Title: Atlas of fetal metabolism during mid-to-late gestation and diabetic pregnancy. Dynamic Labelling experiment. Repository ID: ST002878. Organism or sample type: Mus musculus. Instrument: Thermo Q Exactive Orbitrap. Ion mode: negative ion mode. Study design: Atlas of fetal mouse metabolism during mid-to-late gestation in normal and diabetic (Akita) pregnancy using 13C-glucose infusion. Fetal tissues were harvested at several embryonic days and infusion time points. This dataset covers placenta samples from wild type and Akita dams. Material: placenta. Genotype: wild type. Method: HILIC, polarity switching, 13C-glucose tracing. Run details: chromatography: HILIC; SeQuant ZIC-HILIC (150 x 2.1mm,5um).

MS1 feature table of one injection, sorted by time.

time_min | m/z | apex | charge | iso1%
11.83 | 201.087 | 3.0e4 | - | -
11.83 | 170.081 | 2.5e4 | - | -
11.83 | 529.161 | 2.4e4 | - | -
11.83 | 361.101 | 2.1e4 | - | -
11.83 | 296.007 | 1.9e4 | - | -
11.83 | 281.150 | 1.9e4 | - | -
11.83 | 263.079 | 1.8e4 | - | -
11.83 | 156.065 | 1.6e4 | - | -
11.83 | 534.232 | 1.5e4 | - | -
11.83 | 127.039 | 1.3e4 | - | -
11.83 | 146.986 | 1.2e4 | - | -
11.83 | 262.144 | 1.1e4 | - | -
11.83 | 175.060 | 1.1e4 | - | -
11.88 | 293.175 | 2.4e5 | - | -
11.88 | 181.058 | 9.2e4 | - | -
11.88 | 507.179 | 8.5e4 | - | -
11.88 | 287.038 | 7.9e4 | - | -
11.88 | 145.104 | 5.6e4 | - | -
11.88 | 455.126 | 4.7e4 | - | -
11.88 | 239.022 | 4.4e4 | - | -
11.88 | 327.048 | 4.2e4 | - | -
11.88 | 491.232 | 3.8e4 | - | -
11.88 | 397.039 | 3.6e4 | - | -
11.88 | 513.214 | 3.3e4 | - | -
11.88 | 345.058 | 3.3e4 | - | -
11.88 | 343.033 | 3.0e4 | - | -
11.88 | 145.106 | 2.9e4 | - | -
11.88 | 201.063 | 2.8e4 | - | -
11.88 | 349.030 | 2.4e4 | - | -
11.88 | 273.192 | 2.2e4 | - | -
11.88 | 278.920 | 2.2e4 | - | -
11.88 | 476.143 | 2.1e4 | - | -
11.88 | 199.060 | 2.0e4 | - | -
11.88 | 303.012 | 1.9e4 | - | -
11.88 | 502.227 | 1.9e4 | - | -
11.88 | 187.060 | 1.7e4 | - | -
11.88 | 277.930 | 1.6e4 | - | -
11.88 | 189.076 | 1.6e4 | - | -
11.88 | 145.085 | 1.5e4 | - | -
11.88 | 471.099 | 1.5e4 | - | -
11.88 | 386.181 | 1.3e4 | - | -
11.88 | 127.947 | 1.3e4 | - | -
11.88 | 167.053 | 1.3e4 | - | -
11.88 | 199.096 | 1.3e4 | - | -
11.88 | 461.158 | 1.2e4 | - | -
11.88 | 164.070 | 1.2e4 | - | -
11.88 | 240.143 | 1.2e4 | - | -
11.88 | 153.091 | 1.2e4 | - | -
11.88 | 185.044 | 1.1e4 | - | -
11.88 | 157.097 | 1.1e4 | - | -
11.88 | 171.076 | 1.1e4 | - | -
11.88 | 177.091 | 1.1e4 | - | -
11.88 | 260.128 | 1.1e4 | - | -
11.88 | 194.081 | 1.0e4 | - | -
11.88 | 201.039 | 1.0e4 | - | -
11.93 | 353.177 | 2.4e5 | - | -
11.93 | 356.185 | 1.3e5 | 1 | 14
11.93 | 419.149 | 1.2e5 | - | -
11.93 | 433.143 | 1.0e5 | - | -
11.93 | 251.062 | 1.0e5 | - | -
11.93 | 115.919 | 1.0e5 | - | -
11.93 | 334.141 | 9.9e4 | - | -
11.93 | 143.081 | 9.1e4 | - | -
11.93 | 269.072 | 7.6e4 | - | -
11.93 | 154.061 | 7.4e4 | - | -
11.93 | 457.018 | 7.3e4 | 1 | 23
11.93 | 427.007 | 6.3e4 | - | -
11.93 | 223.087 | 6.3e4 | - | -
11.93 | 329.159 | 6.3e4 | - | -
11.93 | 351.182 | 5.5e4 | - | -
11.93 | 481.271 | 5.5e4 | - | -
11.93 | 199.069 | 5.5e4 | - | -
11.93 | 307.028 | 5.3e4 | - | -
11.93 | 141.066 | 4.9e4 | - | -
11.93 | 374.133 | 4.6e4 | - | -
11.93 | 408.997 | 4.6e4 | - | -
11.93 | 267.036 | 4.4e4 | - | -
11.93 | 379.029 | 4.3e4 | - | -
11.93 | 448.989 | 3.9e4 | - | -
11.93 | 587.235 | 3.8e4 | - | -
11.93 | 435.123 | 3.8e4 | - | -
11.93 | 205.076 | 3.7e4 | - | -
11.93 | 369.151 | 3.7e4 | - | -
11.93 | 308.098 | 3.4e4 | - | -
11.93 | 229.079 | 3.3e4 | - | -
11.93 | 301.065 | 3.1e4 | - | -
11.93 | 225.082 | 3.1e4 | - | -
11.93 | 379.042 | 2.9e4 | - | -
11.93 | 281.030 | 2.9e4 | - | -
11.93 | 194.090 | 2.8e4 | - | -
11.93 | 173.092 | 2.8e4 | - | -
11.93 | 504.984 | 2.7e4 | - | -
11.93 | 165.063 | 2.6e4 | - | -
11.93 | 163.047 | 2.5e4 | - | -
11.93 | 385.015 | 2.4e4 | - | -
11.93 | 241.085 | 2.1e4 | - | -
11.93 | 230.075 | 2.1e4 | - | -
11.93 | 595.094 | 2.1e4 | - | -
11.93 | 283.041 | 2.0e4 | - | -
11.93 | 365.015 | 2.0e4 | - | -
11.93 | 479.000 | 1.9e4 | - | -
11.93 | 363.027 | 1.9e4 | - | -
11.93 | 438.296 | 1.7e4 | - | -
11.93 | 426.011 | 1.7e4 | - | -
11.93 | 367.040 | 1.7e4 | - | -
11.93 | 440.871 | 1.6e4 | - | -
11.93 | 155.070 | 1.5e4 | - | -
11.93 | 477.107 | 1.3e4 | - | -
11.93 | 246.056 | 1.3e4 | - | -
11.93 | 172.991 | 1.3e4 | - | -
11.93 | 152.001 | 1.2e4 | - | -
11.93 | 351.019 | 1.1e4 | - | -
11.93 | 180.032 | 1.1e4 | - | -
11.93 | 164.034 | 1.1e4 | - | -
11.93 | 99.007 | 1.0e4 | - | -
11.99 | 291.054 | 1.4e5 | 1 | 10
11.99 | 203.056 | 8.0e4 | - | -
11.99 | 459.141 | 5.0e4 | - | -
11.99 | 300.054 | 4.0e4 | - | -
11.99 | 205.053 | 2.6e4 | - | -
11.99 | 389.022 | 2.2e4 | - | -
11.99 | 475.114 | 1.7e4 | - | -
11.99 | 466.999 | 1.7e4 | - | -
11.99 | 201.076 | 1.7e4 | - | -
11.99 | 263.067 | 1.6e4 | - | -
11.99 | 525.112 | 1.6e4 | - | -
11.99 | 482.973 | 1.4e4 | - | -
11.99 | 125.096 | 1.3e4 | - | -
11.99 | 139.974 | 1.2e4 | - | -
11.99 | 114.957 | 1.1e4 | - | -
12.05 | 357.026 | 6.3e4 | - | -
12.05 | 327.030 | 3.2e4 | - | -
12.05 | 337.185 | 2.9e4 | - | -
12.05 | 372.999 | 2.7e4 | - | -
12.05 | 440.105 | 2.3e4 | - | -
12.05 | 488.981 | 2.0e4 | - | -
12.05 | 235.133 | 1.8e4 | - | -
12.05 | 125.059 | 1.1e4 | - | -
12.10 | 260.917 | 2.3e4 | - | -
12.10 | 299.912 | 1.3e4 | - | -
12.10 | 269.211 | 9.7e3 | - | -
12.16 | 276.931 | 8.2e4 | - | -
12.16 | 210.991 | 7.7e4 | - | -
12.16 | 94.982 | 1.7e4 | - | -
12.16 | 332.896 | 1.2e4 | - | -
12.16 | 268.901 | 1.1e4 | - | -
12.16 | 412.861 | 1.1e4 | - | -
12.16 | 173.081 | 1.1e4 | - | -
12.16 | 270.888 | 9.7e3 | - | -
12.21 | 234.921 | 5.1e4 | - | -
12.21 | 363.173 | 3.1e4 | - | -
12.21 | 116.078 | 1.2e4 | - | -
12.21 | 172.949 | 1.2e4 | - | -
12.26 | 173.956 | 2.0e5 | 1 | 14
12.26 | 233.923 | 7.8e4 | - | -
12.26 | 136.935 | 2.3e4 | - | -
12.26 | 127.050 | 1.9e4 | - | -
12.26 | 125.899 | 1.4e4 | - | -
12.26 | 269.102 | 1.1e4 | - | -
12.26 | 403.165 | 1.1e4 | - | -
12.26 | 554.972 | 1.1e4 | - | -
12.32 | 347.215 | 2.3e5 | - | -
12.32 | 391.179 | 2.3e5 | 1 | 14
12.32 | 293.062 | 2.1e5 | 1 | 9
12.32 | 384.191 | 2.0e5 | 1 | 15
12.32 | 521.326 | 1.8e5 | - | -
12.32 | 155.946 | 1.6e5 | - | -
12.32 | 174.953 | 1.4e5 | - | -
12.32 | 211.059 | 1.2e5 | - | -
12.32 | 362.147 | 1.1e5 | - | -
12.32 | 565.290 | 9.6e4 | - | -
12.32 | 156.943 | 9.0e4 | - | -
12.32 | 231.062 | 8.1e4 | - | -
12.32 | 385.171 | 7.9e4 | - | -
12.32 | 485.024 | 7.8e4 | - | -
12.32 | 279.068 | 5.6e4 | - | -
12.32 | 315.044 | 5.6e4 | - | -
12.32 | 271.081 | 5.4e4 | - | -
12.32 | 317.023 | 5.2e4 | - | -
12.32 | 225.006 | 5.1e4 | - | -
12.32 | 455.013 | 5.0e4 | - | -
12.32 | 489.155 | 4.5e4 | - | -
12.32 | 407.152 | 4.4e4 | - | -
12.32 | 343.062 | 4.3e4 | - | -
12.32 | 587.271 | 3.9e4 | - | -
12.32 | 580.284 | 3.6e4 | - | -
12.32 | 209.080 | 3.3e4 | - | -
12.32 | 377.036 | 2.9e4 | - | -
12.32 | 497.143 | 2.8e4 | - | -
12.32 | 284.071 | 2.7e4 | - | -
12.32 | 365.190 | 2.7e4 | - | -
12.32 | 251.093 | 2.5e4 | - | -
12.32 | 371.039 | 2.1e4 | - | -
12.32 | 336.104 | 2.0e4 | - | -
12.32 | 437.002 | 1.9e4 | - | -
12.32 | 295.042 | 1.7e4 | - | -
12.32 | 454.017 | 1.3e4 | - | -
12.32 | 417.028 | 1.2e4 | - | -
12.32 | 414.887 | 1.2e4 | - | -
12.32 | 393.021 | 1.1e4 | - | -
12.32 | 378.121 | 1.1e4 | - | -
12.32 | 138.986 | 1.1e4 | - | -
12.32 | 118.040 | 1.1e4 | - | -
12.32 | 134.016 | 1.0e4 | - | -
12.37 | 301.050 | 1.4e5 | - | -
12.37 | 165.018 | 1.1e5 | - | -
12.37 | 174.101 | 9.9e4 | - | -
12.37 | 413.161 | 7.3e4 | - | -
12.37 | 194.033 | 4.8e4 | - | -
12.37 | 251.052 | 4.7e4 | - | -
12.37 | 173.111 | 4.4e4 | - | -
12.37 | 355.054 | 4.3e4 | - | -
12.37 | 384.129 | 4.1e4 | - | -
12.37 | 388.890 | 4.0e4 | - | -
12.37 | 407.047 | 3.8e4 | - | -
12.37 | 126.055 | 3.2e4 | - | -
12.37 | 233.059 | 2.8e4 | - | -
12.37 | 337.026 | 2.7e4 | - | -
12.37 | 476.995 | 2.6e4 | - | -
12.37 | 258.081 | 2.6e4 | - | -
12.37 | 132.078 | 2.5e4 | - | -
12.37 | 329.071 | 2.3e4 | - | -
12.37 | 78.965 | 2.2e4 | - | -
12.37 | 369.050 | 2.1e4 | - | -
12.37 | 511.137 | 2.0e4 | - | -
12.37 | 357.016 | 1.9e4 | - | -
12.37 | 381.202 | 1.9e4 | - | -
12.37 | 532.990 | 1.9e4 | - | -
12.37 | 373.065 | 1.5e4 | - | -
12.37 | 385.032 | 1.3e4 | - | -
12.37 | 284.023 | 9.5e3 | - | -
12.37 | 209.029 | 9.0e3 | - | -
12.43 | 209.008 | 8.6e4 | - | -
12.43 | 341.042 | 3.8e4 | - | -
12.43 | 310.913 | 3.1e4 | - | -
12.43 | 407.014 | 1.8e4 | - | -
12.43 | 244.078 | 1.5e4 | - | -
12.43 | 432.897 | 1.2e4 | - | -
12.43 | 391.032 | 1.1e4 | - | -
12.48 | 208.933 | 1.4e5 | - | -
12.48 | 286.911 | 7.4e4 | - | -
12.48 | 210.930 | 5.4e4 | - | -
12.48 | 209.933 | 1.4e4 | - | -
12.48 | 117.054 | 1.0e4 | - | -
12.48 | 103.998 | 9.3e3 | - | -
12.54 | 538.136 | 3.7e4 | - | -
12.54 | 288.908 | 3.2e4 | - | -
12.54 | 560.118 | 1.9e4 | - | -
12.54 | 94.982 | 1.7e4 | - | -
12.54 | 510.874 | 1.7e4 | - | -
12.54 | 166.060 | 1.4e4 | - | -
12.54 | 492.864 | 1.4e4 | - | -
12.54 | 338.895 | 1.3e4 | - | -
12.59 | 117.927 | 1.8e5 | - | -
12.59 | 364.025 | 1.7e5 | - | -
12.59 | 110.023 | 1.5e5 | - | -
12.59 | 192.910 | 1.1e5 | - | -
12.59 | 273.882 | 9.1e4 | - | -
12.59 | 196.902 | 8.5e4 | - | -
12.59 | 216.050 | 8.3e4 | - | -
12.59 | 386.007 | 7.4e4 | - | -
12.59 | 114.933 | 7.3e4 | - | -
12.59 | 105.934 | 6.5e4 | - | -
12.59 | 350.859 | 6.1e4 | 1 | 25
12.59 | 134.893 | 5.9e4 | - | -
12.59 | 274.880 | 3.9e4 | - | -
12.59 | 118.925 | 3.5e4 | - | -
12.59 | 172.060 | 3.1e4 | - | -
12.59 | 136.890 | 1.7e4 | - | -
12.59 | 270.888 | 1.7e4 | - | -
12.59 | 380.904 | 1.6e4 | - | -
12.59 | 366.033 | 1.5e4 | - | -
12.59 | 129.037 | 1.3e4 | - | -
12.59 | 100.039 | 1.2e4 | - | -
12.59 | 127.947 | 1.1e4 | - | -
12.64 | 176.894 | 3.4e4 | - | -
12.64 | 383.212 | 2.5e4 | - | -
12.64 | 125.023 | 9.3e3 | - | -
12.64 | 426.021 | 8.9e3 | - | -
12.70 | 209.101 | 1.9e5 | - | -
12.70 | 192.074 | 8.4e4 | - | -
12.70 | 249.094 | 5.7e4 | - | -
12.70 | 170.092 | 4.6e4 | - | -
12.70 | 315.065 | 3.6e4 | - | -
12.70 | 225.075 | 2.3e4 | - | -
12.70 | 177.902 | 2.1e4 | - | -
12.70 | 398.207 | 2.1e4 | - | -
12.70 | 438.845 | 1.3e4 | - | -
12.70 | 164.034 | 1.1e4 | - | -
12.70 | 178.902 | 1.0e4 | - | -
12.70 | 269.212 | 9.2e3 | - | -
12.76 | 307.078 | 2.5e4 | - | -
12.76 | 376.162 | 2.0e4 | - | -
12.76 | 377.141 | 1.4e4 | - | -
12.81 | 259.920 | 3.6e4 | - | -
12.81 | 275.934 | 2.3e4 | - | -
12.81 | 282.899 | 1.3e4 | - | -
12.81 | 392.031 | 1.2e4 | - | -
12.81 | 214.938 | 1.2e4 | - | -
12.86 | 279.906 | 3.0e4 | - | -
12.86 | 307.994 | 2.0e4 | - | -
12.86 | 256.895 | 1.8e4 | - | -
12.86 | 294.887 | 1.8e4 | - | -
12.86 | 133.990 | 1.2e4 | - | -
12.86 | 416.833 | 1.1e4 | - | -
12.86 | 108.020 | 9.4e3 | - | -
12.92 | 254.906 | 2.2e4 | - | -
12.92 | 236.921 | 2.1e4 | - | -
12.92 | 408.889 | 1.4e4 | - | -
12.92 | 352.856 | 1.3e4 | - | -
12.92 | 210.913 | 1.2e4 | - | -
12.92 | 383.982 | 9.8e3 | - | -
12.97 | 310.901 | 6.0e4 | - | -
12.97 | 380.861 | 3.7e4 | - | -
12.97 | 112.936 | 3.2e4 | - | -
12.97 | 94.982 | 1.6e4 | - | -
12.97 | 194.081 | 1.1e4 | - | -
12.97 | 382.849 | 9.6e3 | - | -
12.97 | 154.952 | 9.5e3 | - | -
13.03 | 280.902 | 1.0e5 | - | -
13.03 | 298.913 | 9.1e4 | - | -
13.03 | 265.147 | 4.2e4 | - | -
13.03 | 484.878 | 2.9e4 | - | -
13.03 | 293.890 | 2.9e4 | - | -
13.03 | 136.990 | 2.1e4 | - | -
13.03 | 94.977 | 1.8e4 | - | -
13.03 | 299.912 | 1.8e4 | - | -
13.03 | 467.139 | 1.7e4 | - | -
13.03 | 240.889 | 1.5e4 | - | -
13.03 | 325.183 | 1.5e4 | - | -
13.03 | 436.856 | 1.4e4 | - | -
13.03 | 470.007 | 1.3e4 | - | -
13.03 | 195.938 | 1.1e4 | - | -
13.03 | 96.991 | 1.0e4 | - | -
13.03 | 297.152 | 1.0e4 | - | -
13.03 | 379.865 | 1.0e4 | - | -
13.03 | 122.031 | 9.7e3 | - | -
13.03 | 418.846 | 9.6e3 | - | -
13.09 | 406.901 | 2.0e5 | 1 | 22
13.09 | 194.939 | 9.7e4 | - | -
13.09 | 358.879 | 6.2e4 | - | -
13.09 | 253.002 | 3.8e4 | - | -
13.09 | 393.861 | 1.8e4 | - | -
13.09 | 250.036 | 1.4e4 | - | -
13.09 | 167.053 | 1.2e4 | - | -
13.09 | 178.053 | 9.0e3 | - | -
13.15 | 496.837 | 1.5e4 | - | -
13.15 | 300.902 | 1.1e4 | - | -
13.15 | 491.989 | 1.1e4 | - | -
13.20 | 292.891 | 1.4e5 | - | -
13.20 | 215.046 | 5.3e4 | - | -
13.20 | 296.875 | 2.4e4 | - | -
13.20 | 412.861 | 1.6e4 | - | -
13.20 | 458.837 | 1.5e4 | - | -
13.20 | 236.910 | 1.2e4 | - | -
13.20 | 136.942 | 1.1e4 | - | -
13.20 | 110.938 | 1.1e4 | - | -
13.20 | 305.215 | 1.1e4 | - | -
13.20 | 167.943 | 1.0e4 | - | -
13.20 | 461.159 | 1.0e4 | - | -
13.20 | 154.952 | 1.0e4 | - | -
13.20 | 381.861 | 9.6e3 | - | -
13.20 | 141.001 | 9.6e3 | - | -
13.20 | 255.039 | 9.5e3 | - | -
13.20 | 226.107 | 8.8e3 | - | -
13.27 | 137.939 | 2.2e4 | - | -
13.27 | 355.097 | 1.7e4 | - | -
13.27 | 218.910 | 1.3e4 | - | -
13.27 | 184.937 | 1.2e4 | - | -
13.27 | 329.895 | 1.0e4 | - | -
13.27 | 278.928 | 1.0e4 | - | -
13.27 | 154.939 | 9.1e3 | - | -
13.32 | 254.981 | 4.5e4 | - | -
13.32 | 357.883 | 1.7e4 | - | -
13.32 | 374.852 | 1.4e4 | - | -
13.32 | 172.964 | 1.3e4 | - | -
13.32 | 140.985 | 1.0e4 | - | -
13.32 | 419.857 | 9.9e3 | - | -
13.32 | 347.987 | 9.8e3 | - | -
13.38 | 206.046 | 1.0e5 | - | -
13.38 | 220.935 | 7.9e4 | - | -
13.38 | 234.932 | 2.9e4 | - | -
13.38 | 398.872 | 2.4e4 | - | -
13.38 | 220.886 | 1.8e4 | - | -
13.38 | 251.946 | 1.8e4 | - | -
13.38 | 180.065 | 1.0e4 | - | -
13.38 | 141.054 | 9.8e3 | - | -
13.38 | 152.001 | 9.6e3 | - | -
13.44 | 258.903 | 2.0e4 | - | -
13.44 | 281.902 | 1.9e4 | - | -
13.44 | 182.930 | 1.3e4 | - | -
13.44 | 252.944 | 1.3e4 | - | -
13.49 | 238.986 | 6.2e4 | - | -
13.49 | 232.936 | 5.6e4 | - | -
13.49 | 219.939 | 2.5e4 | - | -
13.49 | 312.902 | 1.5e4 | - | -
13.49 | 359.879 | 1.3e4 | - | -
13.49 | 311.901 | 1.2e4 | - | -
13.49 | 408.836 | 1.0e4 | - | -
13.49 | 207.102 | 1.0e4 | - | -
